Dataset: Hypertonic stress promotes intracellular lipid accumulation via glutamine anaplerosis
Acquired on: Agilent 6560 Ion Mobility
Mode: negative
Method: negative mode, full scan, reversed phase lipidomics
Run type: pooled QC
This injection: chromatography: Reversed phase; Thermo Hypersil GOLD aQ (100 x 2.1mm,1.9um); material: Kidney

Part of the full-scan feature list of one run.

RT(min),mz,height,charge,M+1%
15.36,1479.279,1.3e4,1,93
15.36,129.019,1.1e4,-,-
15.36,173.045,9.4e3,-,-
15.36,1506.293,8.9e3,-,-
15.36,637.037,8.1e3,-,-
15.37,1163.750,2.5e4,-,-
15.37,709.611,1.9e4,1,49
15.37,718.635,1.8e4,-,-
15.37,863.797,1.3e4,-,-
15.37,155.071,9.9e3,-,-
15.37,848.782,8.1e3,-,-
15.39,683.595,2.4e4,1,55
15.39,810.636,2.1e4,1,52
15.39,656.576,1.5e4,-,-
15.39,1380.207,1.3e4,-,-
15.39,1597.289,9.2e3,-,-
15.41,1572.277,2.1e4,1,50
15.41,1545.257,1.6e4,1,80
15.41,849.782,1.1e4,-,-
15.41,293.000,8.1e3,-,-
15.42,827.598,2.1e4,-,-
15.42,165.040,2.1e4,-,-
15.42,869.669,2.1e4,-,-
15.42,852.616,1.6e4,-,-
15.42,313.078,1.5e4,-,-
15.42,1189.766,1.1e4,-,-
15.44,229.144,9.4e3,-,-
15.44,303.004,9.1e3,-,-
15.46,764.720,1.0e4,-,-
15.47,549.560,1.3e4,-,-
15.47,715.697,1.3e4,-,-
15.51,842.598,2.3e4,-,-
15.51,703.694,1.3e4,-,-
15.51,695.034,1.2e4,-,-
15.52,882.702,1.2e4,-,-
15.52,894.624,1.2e4,-,-
15.54,231.004,1.3e4,-,-
15.54,735.710,9.6e3,-,-
15.54,267.006,9.3e3,-,-
15.54,1003.065,8.0e3,-,-
15.56,266.987,9.0e3,-,-
15.56,593.582,8.7e3,-,-
15.57,868.608,2.3e4,1,60
15.57,527.023,1.4e4,-,-
15.57,873.678,1.2e4,-,-
15.57,272.997,1.0e4,-,-
15.57,691.661,9.6e3,-,-
15.57,607.600,9.2e3,-,-
15.59,805.760,2.6e4,1,50
15.59,669.623,2.0e4,-,-
15.59,296.999,1.3e4,-,-
15.59,321.007,1.2e4,-,-
15.59,796.622,1.2e4,-,-
15.59,365.009,1.1e4,-,-
15.59,947.851,9.8e3,-,-
15.59,187.000,9.5e3,-,-
15.59,1031.066,8.5e3,-,-
15.61,819.776,2.4e4,1,54
15.61,810.527,1.0e4,-,-
15.61,228.991,9.8e3,-,-
15.61,1039.069,8.6e3,-,-
15.62,230.988,1.5e4,-,-
15.62,273.015,1.2e4,-,-
15.62,903.825,1.2e4,-,-
15.62,267.000,1.1e4,-,-
15.62,927.676,8.8e3,-,-
15.62,1011.067,8.6e3,-,-
15.64,706.637,2.3e4,1,53
15.64,315.007,1.2e4,-,-
15.64,1294.917,1.0e4,-,-
15.64,369.034,9.8e3,-,-
15.64,261.000,9.7e3,-,-
15.64,1011.759,9.5e3,-,-
15.64,762.565,8.8e3,-,-
15.66,401.010,1.6e4,-,-
15.66,305.000,1.2e4,-,-
15.66,337.008,1.2e4,-,-
15.66,303.005,1.1e4,-,-
15.66,1005.066,8.7e3,-,-
15.66,776.547,8.6e3,-,-
15.66,229.145,8.4e3,-,-
15.66,744.555,7.8e3,-,-
15.67,527.024,1.3e4,-,-
15.69,731.727,1.8e4,1,59
15.69,286.999,1.8e4,-,-
15.69,242.991,1.5e4,-,-
15.69,289.007,1.4e4,-,-
15.69,901.669,1.3e4,-,-
15.69,798.631,9.4e3,-,-
15.69,1035.067,8.5e3,-,-
15.71,790.552,1.9e4,-,-
15.71,244.986,1.7e4,-,-
15.71,301.005,1.5e4,-,-
15.71,369.006,1.5e4,-,-
15.71,245.003,1.3e4,-,-
15.71,283.000,1.2e4,-,-
15.71,305.008,1.2e4,-,-
15.72,772.624,2.1e4,1,51
15.72,241.007,1.4e4,-,-
15.72,367.009,1.3e4,-,-
15.72,317.004,1.3e4,-,-
15.72,806.624,1.2e4,-,-
15.72,271.002,1.0e4,-,-
15.74,303.003,1.2e4,-,-
15.74,861.054,1.2e4,-,-
15.74,292.998,1.1e4,-,-
15.74,771.636,1.1e4,-,-
15.74,817.613,9.9e3,-,-
15.76,652.625,1.9e4,-,-
15.76,433.015,1.7e4,-,-
15.76,228.991,1.0e4,-,-
15.76,1007.067,8.8e3,-,-
15.76,1033.062,8.2e3,-,-
15.77,239.059,1.9e4,-,-
15.77,983.732,1.8e4,-,-
15.77,666.510,1.5e4,-,-
15.77,817.580,1.3e4,-,-
15.77,266.999,1.2e4,-,-
15.77,926.719,9.2e3,-,-
15.77,311.007,9.1e3,-,-
15.77,233.004,9.0e3,-,-
15.77,1065.064,8.7e3,-,-
15.77,1041.072,8.4e3,-,-
15.79,914.667,1.2e4,-,-
15.79,875.660,1.1e4,-,-
15.79,214.996,9.8e3,-,-
15.79,270.997,9.0e3,-,-
15.79,1051.067,7.9e3,-,-
15.81,231.004,1.3e4,-,-
15.81,952.736,1.1e4,-,-
15.81,185.028,9.6e3,-,-
15.81,1055.070,8.3e3,-,-
15.81,1101.070,7.8e3,-,-
15.82,230.988,1.7e4,-,-
15.82,830.598,1.6e4,-,-
15.82,1035.764,1.5e4,1,80
15.82,220.985,9.1e3,-,-
15.82,251.008,8.9e3,-,-
15.82,1061.061,8.5e3,-,-
15.82,1053.070,8.1e3,-,-
15.84,1165.764,1.8e4,1,60
15.84,337.001,1.5e4,-,-
15.84,631.027,1.2e4,-,-
15.84,241.006,1.1e4,-,-
15.84,337.027,1.1e4,-,-
15.84,841.051,1.1e4,-,-
15.84,187.000,9.0e3,-,-
15.84,243.004,9.0e3,-,-
15.84,944.939,9.0e3,-,-
15.86,1191.781,2.3e4,1,68
15.86,896.675,2.1e4,1,63
15.86,330.998,1.7e4,-,-
15.86,1012.772,1.5e4,1,68
15.86,242.988,1.4e4,-,-
15.86,283.005,1.2e4,-,-
15.86,273.009,1.2e4,-,-
15.86,369.033,1.1e4,-,-
15.86,873.055,1.0e4,-,-
15.86,218.998,9.6e3,-,-
15.86,991.063,9.3e3,-,-
15.86,243.160,8.8e3,-,-
15.86,1037.066,8.6e3,-,-
15.87,814.631,2.5e4,1,48
15.87,817.797,1.9e4,1,56
15.87,264.996,1.5e4,-,-
15.87,695.037,1.3e4,-,-
15.87,337.009,1.2e4,-,-
15.87,305.006,1.2e4,-,-
15.87,267.006,9.9e3,-,-
15.87,223.000,9.7e3,-,-
15.87,694.960,9.2e3,-,-
15.87,1077.065,8.6e3,-,-
15.87,1067.068,8.5e3,-,-
15.87,1029.067,8.2e3,-,-
15.87,1095.072,8.0e3,-,-
15.87,1075.062,7.7e3,-,-
15.89,938.684,1.7e4,1,67
15.89,852.619,1.6e4,-,-
15.89,244.994,1.4e4,-,-
15.89,815.785,1.2e4,-,-
15.89,1045.066,8.4e3,-,-
15.89,1027.067,8.3e3,-,-
15.89,1021.066,8.2e3,-,-
15.89,1041.070,7.9e3,-,-
15.91,847.053,1.2e4,-,-
15.91,1063.066,7.7e3,-,-
15.97,194.990,2.2e4,-,-
15.97,173.046,8.1e3,-,-
15.99,812.653,2.5e4,1,55
15.99,209.003,1.1e4,-,-
15.99,493.026,1.1e4,-,-
16.02,940.686,2.2e4,1,57
16.02,731.725,1.0e4,-,-
16.04,760.623,1.8e4,1,55
16.04,242.988,1.1e4,-,-
16.04,733.713,8.5e3,-,-
16.05,829.800,2.0e4,1,58
16.05,891.834,9.2e3,-,-
16.05,815.786,8.8e3,-,-
16.07,995.665,1.3e4,1,63
16.07,1687.364,1.2e4,1,107
16.07,705.675,8.5e3,-,-
16.07,806.766,8.1e3,-,-
16.09,165.040,1.2e4,-,-
16.10,799.670,2.2e4,1,64
16.10,239.060,1.9e4,-,-
16.10,313.079,1.8e4,-,-
16.10,1030.785,1.1e4,-,-
16.10,757.744,1.1e4,-,-
16.10,956.656,8.2e3,-,-
16.10,818.802,8.1e3,-,-
16.10,947.868,7.8e3,-,-
16.12,876.681,2.1e4,1,58
16.12,577.593,1.6e4,-,-
16.12,745.741,1.4e4,-,-
16.12,549.526,8.8e3,-,-
16.14,215.092,7.7e3,-,-
16.15,848.807,1.1e4,-,-
16.15,1644.342,1.1e4,-,-
16.15,663.630,9.5e3,-,-
16.15,155.071,8.9e3,-,-
16.17,866.664,1.2e4,-,-
16.17,896.642,9.3e3,-,-
16.19,761.760,1.6e4,-,-
16.20,847.806,2.1e4,-,-
16.20,591.607,1.4e4,-,-
16.20,691.662,8.3e3,-,-
16.22,863.654,1.2e4,-,-
16.22,985.748,9.8e3,-,-
16.24,708.652,2.6e4,1,53
16.24,873.825,9.1e3,-,-
16.25,214.996,9.5e3,-,-
16.25,1063.796,8.2e3,-,-
16.27,773.773,1.5e4,-,-
16.27,931.868,9.7e3,-,-
16.27,271.191,8.7e3,-,-
16.27,259.118,8.3e3,-,-
16.29,887.841,1.6e4,1,69
16.30,680.656,2.0e4,-,-
16.30,1014.787,1.6e4,1,74
16.30,235.000,9.0e3,-,-
16.30,173.045,8.2e3,-,-
16.34,962.758,1.3e4,-,-
16.34,267.006,9.8e3,-,-
16.35,803.781,1.7e4,1,58
16.37,239.059,1.1e4,-,-
16.40,1016.801,9.3e3,-,-
16.40,790.551,9.3e3,-,-
16.44,847.052,1.3e4,-,-
16.44,1087.068,8.9e3,-,-
16.44,760.514,7.8e3,-,-
16.45,244.986,1.7e4,-,-
16.45,812.653,1.4e4,-,-
16.45,245.002,1.3e4,-,-
16.45,337.009,1.3e4,-,-
16.45,266.999,1.3e4,-,-
16.45,1135.071,8.8e3,-,-
16.45,1095.069,8.4e3,-,-
16.47,274.999,1.6e4,-,-
16.47,501.022,1.4e4,-,-
16.47,176.998,1.2e4,-,-
16.47,255.004,1.0e4,-,-
16.47,945.880,8.7e3,-,-
16.47,1203.079,8.4e3,-,-
16.47,1175.071,7.7e3,-,-
16.49,281.002,1.9e4,-,-
16.49,280.984,1.8e4,-,-
16.49,407.011,1.5e4,-,-
16.49,263.003,1.3e4,-,-
16.49,990.787,1.3e4,1,82
16.49,968.769,9.1e3,-,-
16.50,722.668,2.5e4,1,55
16.50,1244.921,1.5e4,-,-
16.50,1006.783,1.3e4,1,63
16.50,303.005,1.2e4,-,-
16.52,875.843,2.0e4,1,65
16.52,380.998,1.7e4,-,-
16.52,336.999,1.4e4,-,-
16.52,1194.924,1.4e4,-,-
16.52,315.007,1.3e4,-,-
16.52,337.028,1.2e4,-,-
16.52,1117.073,9.9e3,-,-
16.52,1147.067,8.9e3,-,-
16.52,211.000,8.8e3,-,-
16.52,271.191,8.8e3,-,-
16.54,964.774,2.3e4,1,64
16.54,1094.931,1.5e4,-,-
16.54,273.009,1.4e4,-,-
16.54,231.004,1.4e4,-,-
16.55,833.051,1.3e4,-,-
16.55,1032.800,1.3e4,-,-
16.55,871.847,1.1e4,-,-
16.55,1037.787,9.7e3,-,-
16.55,1139.075,7.7e3,-,-
16.57,244.993,1.6e4,-,-
16.57,243.004,1.1e4,-,-
16.57,212.996,9.4e3,-,-
16.59,286.999,2.0e4,-,-
16.59,1065.810,1.0e4,-,-
16.59,259.119,9.0e3,-,-
16.60,583.029,1.6e4,-,-
16.60,242.989,1.6e4,-,-
16.60,543.027,1.5e4,-,-
16.60,1144.928,1.3e4,-,-
16.60,873.854,1.0e4,-,-
16.62,381.000,1.8e4,-,-
16.62,483.019,1.6e4,-,-
16.62,507.022,1.4e4,-,-
16.62,1013.779,1.2e4,-,-
16.62,1123.072,8.2e3,-,-
16.62,1205.077,7.8e3,-,-
16.64,467.017,1.6e4,-,-
16.64,491.020,1.4e4,-,-
16.64,631.026,1.4e4,-,-
16.64,966.786,1.2e4,-,-
16.64,212.997,1.0e4,-,-
16.64,1004.770,9.9e3,-,-
16.65,280.996,1.9e4,-,-
16.65,733.042,1.4e4,-,-
16.65,797.048,1.3e4,-,-
16.65,251.003,1.2e4,-,-
16.65,271.004,1.1e4,-,-
16.65,787.789,9.7e3,-,-
16.65,1125.075,8.8e3,-,-
16.67,940.770,2.2e4,1,66
16.67,337.000,1.5e4,-,-
16.67,303.003,1.4e4,-,-
16.67,260.999,1.1e4,-,-
16.67,285.207,9.0e3,-,-
16.67,1163.072,8.5e3,-,-
16.67,1151.073,8.3e3,-,-
16.69,343.005,1.4e4,-,-
16.69,1294.917,1.3e4,-,-
16.69,228.991,1.2e4,-,-
16.69,233.004,1.0e4,-,-
16.70,1008.799,2.3e4,1,79
16.70,805.579,1.8e4,-,-
16.70,431.005,1.7e4,-,-
16.70,571.029,1.4e4,-,-
16.70,776.547,1.4e4,-,-
16.70,713.040,1.3e4,-,-
16.70,162.983,1.2e4,-,-
16.70,791.598,1.2e4,-,-
16.70,232.985,9.4e3,-,-
16.70,1394.915,8.5e3,-,-
16.72,629.032,1.6e4,-,-
16.72,531.015,1.6e4,-,-
16.72,347.007,1.4e4,-,-
16.72,619.639,1.4e4,-,-
16.72,983.063,1.1e4,-,-
16.72,1219.079,7.7e3,-,-
16.74,369.005,1.7e4,-,-
16.74,647.034,1.5e4,-,-
16.74,575.029,1.4e4,-,-
16.74,337.010,1.3e4,-,-
16.74,899.057,1.3e4,-,-
16.74,305.020,1.2e4,-,-
16.75,280.984,2.0e4,-,-
16.75,363.009,1.8e4,-,-
16.75,387.015,1.8e4,-,-
16.75,439.014,1.4e4,-,-
16.75,689.039,1.4e4,-,-
16.75,337.028,1.3e4,-,-
16.75,919.058,1.2e4,-,-
16.75,803.806,1.1e4,-,-
16.75,201.113,8.5e3,-,-
16.75,1177.074,8.0e3,-,-
16.77,519.024,1.8e4,-,-
16.77,245.003,1.7e4,-,-
16.77,565.027,1.6e4,-,-
16.77,679.037,1.4e4,-,-
16.77,329.161,9.4e3,-,-
16.79,254.988,1.6e4,-,-
16.79,264.991,1.4e4,-,-
16.79,267.005,1.1e4,-,-
16.79,977.063,1.0e4,-,-
16.79,929.889,9.8e3,-,-
16.79,815.820,9.2e3,-,-
16.79,1171.078,8.1e3,-,-
16.80,795.046,1.3e4,-,-
16.80,877.055,1.3e4,-,-
16.80,218.988,1.1e4,-,-
16.82,411.013,1.4e4,-,-
16.82,1369.916,1.1e4,1,93
16.82,1343.901,9.9e3,-,-
16.82,1137.074,8.5e3,-,-
16.82,1121.071,8.4e3,-,-
16.82,1191.080,8.1e3,-,-
16.83,144.992,1.9e4,-,-
16.83,254.993,1.4e4,-,-
16.83,1044.936,1.4e4,-,-
16.83,879.055,1.2e4,-,-
16.83,219.004,1.1e4,-,-
16.83,1091.070,1.0e4,-,-
16.83,1169.077,8.2e3,-,-
16.85,337.008,1.5e4,-,-
16.85,1344.910,1.4e4,-,-
16.85,1103.071,1.0e4,-,-
16.85,898.690,1.0e4,-,-
16.85,790.551,9.8e3,-,-
